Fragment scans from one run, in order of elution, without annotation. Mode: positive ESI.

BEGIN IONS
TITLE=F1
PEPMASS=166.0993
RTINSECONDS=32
91.070 12
93.085 9
103.069 80
104.068 9
120.096 100
121.097 9
END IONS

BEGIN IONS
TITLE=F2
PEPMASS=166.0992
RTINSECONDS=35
103.069 77
120.096 100
121.099 14
END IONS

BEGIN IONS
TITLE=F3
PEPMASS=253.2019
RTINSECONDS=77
95.098 16
110.114 6
114.070 7
123.131 100
124.135 16
134.107 17
152.118 21
180.111 87
181.125 7
253.198 58
END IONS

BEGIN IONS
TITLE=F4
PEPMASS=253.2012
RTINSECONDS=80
95.104 10
109.117 7
110.075 5
114.074 7
123.131 92
124.135 12
134.114 6
152.118 26
162.098 5
180.113 100
181.111 7
236.177 5
253.201 71
END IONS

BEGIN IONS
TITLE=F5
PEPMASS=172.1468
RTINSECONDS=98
91.068 12
93.086 8
94.093 6
95.101 32
96.105 7
105.085 7
106.085 5
107.101 23
109.117 100
110.125 4
111.095 5
117.082 5
119.099 5
134.107 12
152.046 6
156.084 5
END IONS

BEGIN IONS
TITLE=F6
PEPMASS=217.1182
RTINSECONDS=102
99.058 20
101.073 27
107.043 4
111.059 100
112.067 8
113.075 40
127.088 23
155.083 75
156.088 10
173.094 14
217.118 12
END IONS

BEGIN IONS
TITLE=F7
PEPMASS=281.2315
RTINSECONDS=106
95.099 9
97.078 7
105.087 7
107.098 5
110.077 5
119.103 9
123.131 58
124.131 7
129.084 5
137.110 4
140.080 6
157.118 6
180.151 9
185.148 7
203.163 10
206.129 22
207.131 10
208.145 100
209.143 10
258.116 5
279.224 7
281.229 49
END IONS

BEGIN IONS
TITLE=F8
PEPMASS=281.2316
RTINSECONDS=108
95.099 8
97.082 6
107.097 6
109.111 15
123.130 52
129.084 8
133.102 9
173.115 7
180.154 17
190.137 9
193.137 8
207.156 6
208.143 100
209.145 16
227.212 8
248.166 6
281.232 78
END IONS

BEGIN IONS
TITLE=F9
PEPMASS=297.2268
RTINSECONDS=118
95.108 4
123.132 16
149.109 4
156.119 6
162.151 5
177.176 5
222.160 100
223.158 11
256.273 10
263.165 6
295.246 53
END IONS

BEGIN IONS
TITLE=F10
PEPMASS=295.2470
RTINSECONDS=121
123.131 37
153.085 6
156.115 13
194.165 9
195.174 7
208.157 7
209.147 6
218.135 5
222.160 100
223.161 11
275.229 5
292.203 12
293.200 8
295.248 47
END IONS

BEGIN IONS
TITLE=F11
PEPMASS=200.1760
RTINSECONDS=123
91.069 25
93.084 24
95.101 100
96.103 17
97.078 8
105.085 19
119.102 4
122.120 6
123.094 12
185.128 5
END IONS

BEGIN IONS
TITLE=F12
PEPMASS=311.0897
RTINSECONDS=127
92.064 16
108.059 36
123.132 36
127.065 10
138.103 13
154.071 4
156.024 11
156.091 72
157.087 10
170.133 9
173.069 16
208.183 8
218.034 14
230.097 5
235.054 5
236.177 100
237.175 18
238.178 6
245.115 11
246.109 5
309.261 39
311.094 42
END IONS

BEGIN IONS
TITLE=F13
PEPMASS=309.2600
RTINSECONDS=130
108.060 10
110.076 4
121.086 5
123.131 26
124.134 6
125.109 9
141.073 6
156.022 7
156.091 24
170.131 7
174.017 4
208.181 7
218.165 4
236.176 100
237.180 13
245.112 11
292.242 7
307.172 6
309.262 43
END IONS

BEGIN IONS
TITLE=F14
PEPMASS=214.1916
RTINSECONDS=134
91.072 21
93.090 10
94.094 5
95.101 100
96.100 7
100.088 6
105.087 23
107.099 4
109.119 39
110.120 9
119.101 7
END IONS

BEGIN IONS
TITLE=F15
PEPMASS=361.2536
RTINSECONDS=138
95.101 4
123.129 10
124.133 6
151.151 5
159.117 5
227.154 5
237.170 11
359.265 9
361.253 100
END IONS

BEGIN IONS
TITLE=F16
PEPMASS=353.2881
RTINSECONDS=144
93.084 7
95.099 10
105.086 16
107.101 12
119.100 9
121.116 14
135.129 11
145.115 7
147.128 8
149.149 6
255.222 11
265.205 6
273.231 23
283.215 17
284.218 6
290.258 10
291.246 15
300.242 18
301.226 100
302.230 22
318.253 11
319.237 36
END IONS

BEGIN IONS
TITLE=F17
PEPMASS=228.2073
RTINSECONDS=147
91.072 7
93.086 8
95.101 100
96.104 9
97.110 6
105.084 10
107.100 9
109.115 49
119.103 10
123.130 16
133.114 11
END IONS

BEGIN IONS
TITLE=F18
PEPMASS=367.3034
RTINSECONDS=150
93.084 10
95.100 13
105.086 8
109.115 13
119.101 9
121.115 17
131.099 15
135.131 17
145.114 15
147.128 11
149.143 8
171.129 9
287.246 41
297.233 26
305.258 18
314.258 27
315.243 100
316.243 23
332.266 26
333.253 56
334.255 24
350.278 9
END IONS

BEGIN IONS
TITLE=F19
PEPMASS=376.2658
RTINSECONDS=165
125.085 2
126.070 2
191.130 1
208.157 5
209.141 16
210.136 2
218.140 7
219.130 2
274.202 1
275.186 9
276.189 2
292.212 25
293.201 13
294.204 3
302.196 27
303.197 5
358.256 3
376.268 100
END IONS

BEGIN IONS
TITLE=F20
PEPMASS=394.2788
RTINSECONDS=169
209.140 6
292.212 5
293.197 7
302.197 11
343.270 5
376.265 100
377.270 31
394.278 8
END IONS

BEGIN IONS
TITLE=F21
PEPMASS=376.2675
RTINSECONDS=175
97.078 2
125.085 5
126.073 3
149.144 3
208.159 3
209.139 9
210.139 2
218.144 3
219.120 2
275.183 9
276.190 1
285.206 2
292.214 19
293.197 15
294.211 2
302.194 29
303.200 5
343.235 3
358.251 7
359.251 2
374.251 5
376.265 100
END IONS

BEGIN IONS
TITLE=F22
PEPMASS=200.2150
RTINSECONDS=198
88.091 10
89.090 1
93.082 2
95.100 2
96.099 1
97.112 1
100.092 2
102.106 22
103.108 1
107.098 2
116.122 13
117.122 1
121.117 1
128.123 1
130.137 6
144.149 1
158.166 1
182.199 1
200.213 100
END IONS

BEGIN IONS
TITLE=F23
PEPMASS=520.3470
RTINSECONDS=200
104.122 31
125.013 14
184.086 100
185.087 8
258.122 6
337.281 8
502.333 13
503.340 5
520.344 41
END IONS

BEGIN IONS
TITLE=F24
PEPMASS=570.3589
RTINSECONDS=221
104.122 20
125.013 18
184.085 100
185.086 8
258.118 6
387.296 5
552.351 11
570.359 23
END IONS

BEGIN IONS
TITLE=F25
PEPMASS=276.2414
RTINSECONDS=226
91.071 32
93.084 10
95.102 6
100.090 10
105.086 100
117.083 17
119.100 25
121.122 6
129.083 18
131.102 18
132.100 6
133.116 70
134.116 13
143.103 12
147.130 49
157.118 8
159.131 11
185.141 6
199.164 8
241.204 17
259.214 9
260.207 6
END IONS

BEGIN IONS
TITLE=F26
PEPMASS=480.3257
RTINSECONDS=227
104.121 27
125.015 21
181.035 8
184.086 45
240.110 15
308.303 14
337.284 4
339.298 100
340.300 31
341.305 6
END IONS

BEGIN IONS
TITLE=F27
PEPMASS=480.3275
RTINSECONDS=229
104.121 13
125.014 12
181.036 5
184.084 15
240.113 12
265.259 4
308.302 16
337.279 5
339.297 100
340.301 27
341.289 6
END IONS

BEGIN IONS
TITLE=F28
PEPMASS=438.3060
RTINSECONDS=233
266.294 100
267.296 25
284.298 27
285.301 5
364.270 7
438.304 8
END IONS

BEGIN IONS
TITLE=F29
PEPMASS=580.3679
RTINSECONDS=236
125.013 13
184.085 100
185.089 5
580.366 12
END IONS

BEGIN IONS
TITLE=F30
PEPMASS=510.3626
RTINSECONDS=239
86.112 6
104.121 24
125.016 16
184.083 100
185.086 10
240.100 6
249.717 6
308.300 4
327.300 16
335.319 4
367.296 15
492.355 21
506.354 9
507.362 20
508.381 30
510.358 34
END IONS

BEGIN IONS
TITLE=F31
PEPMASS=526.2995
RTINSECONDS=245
91.068 4
93.084 6
105.084 6
184.085 12
267.299 5
341.314 12
385.280 100
386.284 24
387.291 17
388.292 5
END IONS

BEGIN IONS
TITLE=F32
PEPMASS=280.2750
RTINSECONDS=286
91.069 41
93.084 37
95.101 100
97.113 17
98.112 10
100.092 20
105.085 36
107.100 35
109.115 82
111.098 14
114.107 14
119.100 25
121.114 22
123.129 25
133.114 33
135.130 11
147.128 16
238.262 9
245.236 35
246.235 10
263.245 57
264.251 8
END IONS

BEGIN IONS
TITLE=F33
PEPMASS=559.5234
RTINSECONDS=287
95.101 26
97.115 11
100.092 9
107.101 8
109.115 25
114.105 7
119.101 8
121.115 11
123.130 16
128.120 7
133.115 9
135.130 7
147.129 8
161.145 11
189.172 6
219.219 6
245.237 56
246.238 12
263.246 100
264.249 23
280.273 30
281.274 10
END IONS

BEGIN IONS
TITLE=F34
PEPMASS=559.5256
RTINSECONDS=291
95.101 25
97.113 12
100.091 8
107.100 10
109.115 31
114.106 11
119.100 8
121.116 15
123.130 16
133.114 13
135.130 9
137.141 8
147.130 10
149.145 8
161.145 9
163.160 7
245.236 50
246.238 9
263.246 100
264.249 23
280.272 35
281.275 7
END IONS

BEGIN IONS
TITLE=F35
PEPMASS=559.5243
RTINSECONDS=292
95.102 28
97.114 12
100.090 8
107.100 10
109.116 30
111.100 6
114.106 11
119.100 8
121.116 13
123.130 12
128.121 6
133.114 14
135.130 8
147.130 10
149.146 7
161.145 9
245.236 55
246.239 8
263.247 100
264.249 22
280.272 41
281.276 6
END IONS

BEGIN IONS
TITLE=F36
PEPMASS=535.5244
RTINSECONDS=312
256.273 100
257.276 21
263.245 7
278.254 57
279.256 9
280.273 15
END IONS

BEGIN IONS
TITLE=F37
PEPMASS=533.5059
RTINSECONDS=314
256.272 100
257.274 9
263.248 7
278.255 41
279.255 8
280.273 23
END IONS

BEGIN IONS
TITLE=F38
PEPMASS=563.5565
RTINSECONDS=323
95.101 5
97.115 10
100.091 7
107.100 5
109.116 7
114.106 10
121.116 10
125.113 5
128.121 5
135.131 8
149.146 6
240.271 4
247.253 37
248.254 5
265.262 39
266.264 7
282.290 100
283.291 26
END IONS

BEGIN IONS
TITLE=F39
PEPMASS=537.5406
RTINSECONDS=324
247.251 4
256.272 100
257.276 21
265.261 4
282.287 16
END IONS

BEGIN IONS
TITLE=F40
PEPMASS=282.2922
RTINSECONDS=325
91.069 28
93.084 65
95.100 48
97.111 78
100.091 74
107.100 66
109.115 46
111.097 44
114.108 45
121.115 61
125.112 25
128.123 13
135.131 34
149.146 13
198.229 12
240.278 100
241.281 19
247.252 54
248.254 13
264.277 16
265.260 55
266.265 14
END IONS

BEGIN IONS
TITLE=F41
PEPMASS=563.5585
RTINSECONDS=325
95.101 4
97.115 6
100.091 6
107.100 4
109.116 5
114.107 8
121.116 8
135.131 7
149.146 5
247.253 34
248.254 6
265.263 38
266.264 6
282.290 100
283.291 26
END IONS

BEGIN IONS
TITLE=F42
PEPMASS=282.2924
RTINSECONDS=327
91.069 30
93.085 56
95.100 55
97.109 27
100.091 50
107.100 53
109.116 29
111.098 39
114.107 44
121.115 75
125.113 16
128.121 13
135.131 44
149.145 10
224.244 12
240.277 100
241.281 18
247.251 55
248.252 14
264.277 22
265.262 60
266.264 12
END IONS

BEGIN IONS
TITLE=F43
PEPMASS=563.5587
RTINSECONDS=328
97.116 7
100.091 6
107.100 4
109.116 5
114.107 7
121.116 7
135.131 7
149.146 6
247.252 30
248.254 6
265.262 39
266.265 6
282.289 100
283.291 24
END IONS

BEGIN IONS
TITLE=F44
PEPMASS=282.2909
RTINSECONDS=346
91.070 27
93.084 55
95.100 39
100.091 44
105.085 11
107.102 65
108.102 10
109.116 41
111.097 37
114.109 28
121.114 60
123.135 16
125.110 23
126.139 12
135.128 22
240.278 77
247.249 46
248.259 15
264.275 14
265.261 54
266.260 14
282.287 100
END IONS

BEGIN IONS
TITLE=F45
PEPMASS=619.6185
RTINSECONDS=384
97.112 11
111.100 12
125.108 8
126.008 5
135.128 15
137.145 7
184.082 12
237.229 5
240.237 7
241.244 6
254.250 12
275.282 46
276.285 7
289.945 5
293.289 38
294.288 8
310.316 100
311.323 35
312.325 8
479.352 8
540.009 19
558.018 5
END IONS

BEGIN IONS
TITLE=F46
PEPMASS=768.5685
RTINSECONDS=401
91.071 8
95.102 6
119.099 5
121.116 5
125.012 9
184.083 100
185.085 6
269.230 5
310.318 5
330.284 15
339.295 13
341.310 57
342.314 11
395.319 5
623.503 5
624.506 12
625.519 17
626.524 10
627.535 51
628.539 25
629.544 7
END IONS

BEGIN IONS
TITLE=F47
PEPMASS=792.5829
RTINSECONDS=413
125.013 11
184.085 100
185.087 7
649.517 8
651.535 10
652.538 4
653.549 10
END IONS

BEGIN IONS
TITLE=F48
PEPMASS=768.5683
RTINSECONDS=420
105.085 6
125.012 15
184.084 100
185.087 8
330.284 7
339.295 9
341.312 41
342.315 8
623.505 5
624.504 9
625.521 16
626.522 7
627.537 32
628.541 15
629.547 5
END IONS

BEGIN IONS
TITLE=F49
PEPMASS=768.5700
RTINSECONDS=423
91.068 4
95.100 5
105.084 4
125.013 9
184.085 100
185.087 10
310.317 4
330.286 10
339.294 8
341.311 45
342.313 13
624.506 13
625.516 16
626.519 6
627.534 37
628.537 17
629.544 6
END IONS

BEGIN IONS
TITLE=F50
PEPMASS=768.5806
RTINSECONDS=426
91.069 7
125.013 11
184.084 100
185.087 7
267.270 5
310.316 7
330.288 8
339.294 8
341.310 49
342.313 14
623.502 5
624.508 14
625.518 16
626.522 8
627.536 37
628.542 19
629.546 4
END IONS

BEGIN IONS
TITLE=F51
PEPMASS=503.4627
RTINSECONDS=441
95.097 7
123.129 43
364.331 21
365.330 15
366.340 6
430.373 89
431.378 22
432.385 31
433.394 5
486.429 4
503.458 100
END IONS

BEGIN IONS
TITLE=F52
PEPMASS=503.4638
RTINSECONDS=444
123.130 37
124.133 5
364.327 34
365.323 13
366.340 4
367.345 6
430.372 99
431.371 32
432.386 38
433.391 8
503.459 100
END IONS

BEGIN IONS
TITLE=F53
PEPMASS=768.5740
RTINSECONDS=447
125.013 13
133.111 4
184.083 100
185.087 7
203.189 5
330.281 8
339.296 17
341.310 45
342.312 7
623.498 7
624.505 11
625.515 17
626.516 5
627.533 36
628.542 20
629.542 9
END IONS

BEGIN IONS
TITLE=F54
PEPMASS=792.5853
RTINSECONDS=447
125.013 12
184.084 100
185.086 8
649.522 8
650.522 6
651.536 8
652.536 6
653.551 13
END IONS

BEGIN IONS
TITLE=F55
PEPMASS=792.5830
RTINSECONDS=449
125.013 10
184.084 100
185.087 8
649.518 9
651.535 12
652.534 6
653.548 16
654.551 4
END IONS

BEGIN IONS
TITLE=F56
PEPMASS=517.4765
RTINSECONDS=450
110.075 6
123.130 45
124.136 7
196.144 3
262.280 3
375.378 3
376.326 7
378.341 14
379.352 5
380.360 4
381.372 3
416.389 3
442.374 15
443.379 6
444.385 68
445.385 26
446.401 24
447.405 10
515.465 20
517.476 100
END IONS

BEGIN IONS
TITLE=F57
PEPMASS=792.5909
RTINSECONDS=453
125.013 10
184.084 100
185.087 7
649.520 9
650.520 5
651.533 12
652.536 4
653.551 14
654.554 4
END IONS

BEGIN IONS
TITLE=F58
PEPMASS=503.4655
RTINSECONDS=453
123.132 17
364.329 28
365.331 8
366.341 6
402.371 8
430.370 100
431.376 34
432.382 25
433.380 6
503.458 86
END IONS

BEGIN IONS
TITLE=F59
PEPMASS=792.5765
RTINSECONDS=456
125.013 12
184.084 100
185.087 8
341.311 5
649.514 8
651.535 8
653.550 11
END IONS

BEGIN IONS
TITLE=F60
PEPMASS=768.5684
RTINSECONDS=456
95.099 6
98.996 4
105.087 9
125.013 14
184.084 100
185.089 12
267.280 6
313.279 5
330.283 8
331.286 5
339.291 8
341.309 59
342.317 14
386.271 5
395.320 5
623.502 5
624.509 8
625.518 21
626.519 13
627.532 48
628.539 32
629.547 8
END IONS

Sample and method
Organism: Mus musculus
MS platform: micrOTOF-Q II
Preparation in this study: Heart tissue extracted into aqueous and organic phases; analysed by LC-MS on a micrOTOF-Q II.
This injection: strain: C3H/HeJ; extract: organic; treatment: infected with Trypanosoma cruzi; material: heart tissue
Data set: Determinants of Chagas disease progression
